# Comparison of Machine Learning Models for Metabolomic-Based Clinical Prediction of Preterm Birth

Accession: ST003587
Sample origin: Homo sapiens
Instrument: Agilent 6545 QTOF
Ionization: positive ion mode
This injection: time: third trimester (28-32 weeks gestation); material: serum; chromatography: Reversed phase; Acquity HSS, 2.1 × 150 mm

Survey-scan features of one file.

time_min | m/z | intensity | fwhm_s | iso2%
10.41 | 285.203 | 1.2e3 | 4 | -
10.42 | 576.409 | 2.4e3 | 4 | -
10.42 | 633.926 | 9.0e2 | 13 | -
10.42 | 365.134 | 8.1e2 | 5 | -
10.42 | 517.355 | 1.2e3 | 13 | -
10.43 | 484.383 | 9.6e2 | 4 | -
10.43 | 402.759 | 1.8e3 | 13 | -
10.43 | 508.338 | 1.0e3 | 12 | -
10.44 | 520.334 | 1.3e3 | 14 | -
10.44 | 247.226 | 8.9e2 | 4 | -
10.44 | 290.639 | 8.3e2 | 6 | -
10.44 | 776.571 | 6.8e2 | 11 | -
10.44 | 629.313 | 5.3e2 | 6 | -
10.44 | 636.404 | 2.8e3 | 13 | -
10.44 | 104.106 | 1.1e3 | 6 | -
10.44 | 336.310 | 8.4e2 | 4 | -
10.44 | 440.356 | 8.3e2 | 4 | -
10.45 | 331.223 | 2.0e3 | 6 | -
10.45 | 782.529 | 1.6e3 | 11 | -
10.45 | 140.068 | 1.1e3 | 6 | -
10.45 | 308.278 | 7.4e2 | 4 | -
10.45 | 606.305 | 6.2e2 | 5 | -
10.45 | 612.323 | 5.8e2 | 5 | -
10.46 | 402.258 | 4.0e3 | 13 | -
10.46 | 289.640 | 1.9e3 | 6 | -
10.46 | 451.228 | 1.0e3 | 3 | -
10.46 | 634.428 | 6.1e2 | 13 | -
10.46 | 396.330 | 5.9e2 | 4 | -
10.46 | 533.148 | 5.8e2 | 3 | -
10.46 | 399.780 | 5.5e2 | 12 | -
10.46 | 352.304 | 6.5e2 | 5 | -
10.47 | 124.964 | 7.7e2 | 21 | -
10.47 | 509.982 | 6.4e2 | 15 | -
10.48 | 545.379 | 1.6e3 | 3 | -
10.48 | 637.407 | 7.3e2 | 13 | -
10.48 | 611.913 | 1.1e3 | 15 | -
10.48 | 327.250 | 1.1e3 | 5 | -
10.48 | 419.241 | 7.1e2 | 3 | -
10.49 | 57.069 | 2.1e3 | 4 | -
10.49 | 441.283 | 7.2e2 | 3 | -
